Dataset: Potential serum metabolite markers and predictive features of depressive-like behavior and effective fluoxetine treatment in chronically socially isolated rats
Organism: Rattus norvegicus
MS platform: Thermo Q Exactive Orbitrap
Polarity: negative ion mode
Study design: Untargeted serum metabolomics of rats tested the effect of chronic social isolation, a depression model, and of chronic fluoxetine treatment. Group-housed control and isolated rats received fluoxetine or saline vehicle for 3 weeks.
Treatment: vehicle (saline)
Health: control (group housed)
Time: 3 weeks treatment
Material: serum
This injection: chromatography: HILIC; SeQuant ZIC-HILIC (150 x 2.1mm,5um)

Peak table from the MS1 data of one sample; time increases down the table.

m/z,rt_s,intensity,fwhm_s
89.0225,19,2.5e4,25
92.0352,23,2.2e5,18
94.9259,26,7.2e4,29
221.9033,26,1.3e4,45
137.0258,37,1.1e4,18
89.0281,41,2.2e4,21
61.9900,44,1.2e4,18
79.9566,51,3.7e5,13
79.9561,51,1.1e5,17
110.9771,55,5.3e5,17
475.3068,58,6.2e5,20
267.1601,58,4.0e5,10
187.1347,58,3.7e5,10
355.2046,58,3.5e5,17
162.9834,58,2.8e5,17
293.2122,58,2.0e5,17
379.2149,58,1.8e5,20
283.1550,58,1.2e5,10
167.1087,58,6.1e4,27
167.0723,58,3.4e4,37
499.2933,61,6.1e5,13
231.9319,61,4.6e5,13
225.1138,61,4.5e5,10
87.0093,61,4.4e5,17
183.1034,61,3.9e5,17
86.0001,61,3.9e5,10
145.0520,61,2.8e5,17
121.0308,61,2.7e5,13
257.1761,61,2.6e5,10
435.2753,61,2.3e5,23
158.0833,61,2.1e5,20
185.0826,61,2.0e5,7
255.1604,61,1.9e5,24
343.2128,61,1.6e5,17
477.3228,61,1.6e5,20
169.0880,61,1.3e5,17
152.0363,61,1.2e5,10
237.1135,61,1.2e5,20
389.2696,61,1.2e5,17
141.0934,61,1.1e5,10
291.1612,61,1.0e5,27
170.8342,61,9.8e4,20
269.1759,61,9.3e4,17
427.2620,61,8.7e4,17
255.1242,61,6.3e4,20
198.0239,61,6.3e4,17
265.0718,61,6.0e4,13
160.8430,64,5.8e5,10
199.8056,64,5.0e5,10
162.8401,64,5.0e5,13
126.9372,64,4.4e5,17
885.5505,64,4.4e5,10
291.0663,64,3.9e5,13
66.0097,64,3.8e5,10
92.0352,64,3.2e5,17
116.9085,64,3.2e5,13
118.9054,64,3.0e5,17
128.9343,64,2.8e5,13
116.9299,64,2.7e5,31
96.0099,64,2.4e5,17
175.0620,64,1.9e5,10
857.5191,64,1.6e5,10
135.9721,64,1.4e5,17
131.0361,64,1.1e5,10
134.8959,68,4.1e5,27
146.9672,68,1.3e5,17
166.0155,68,9.7e4,23
420.0987,68,8.5e4,14
119.9483,68,5.1e4,14
204.1247,68,4.4e4,14
194.9066,68,1.8e4,14
133.9930,68,1.4e4,14
156.0062,68,1.3e4,14
218.1039,71,5.5e5,17
138.0209,71,2.3e5,20
281.0990,71,1.1e5,21
254.0803,71,7.8e4,14
374.2184,71,6.6e4,20
430.1274,71,3.4e4,14
155.8753,71,3.0e4,59
432.1240,71,1.4e4,14
398.2185,75,1.9e5,14
371.1993,75,1.8e5,14
261.0438,75,8.2e4,10
447.1176,75,4.4e4,14
141.9249,75,1.9e4,17
159.1037,78,5.7e5,14
451.2702,78,4.7e5,14
195.0305,78,4.0e5,10
179.0723,78,3.2e5,10
103.0409,78,3.1e5,37
215.1295,78,2.9e5,10
171.0673,78,2.7e5,14
233.0128,78,1.7e5,17
441.2414,78,1.5e5,17
414.2133,78,1.4e5,14
227.1294,78,1.2e5,14
253.1447,78,6.6e4,14
63.9925,78,3.1e4,21
156.9976,78,1.3e4,14
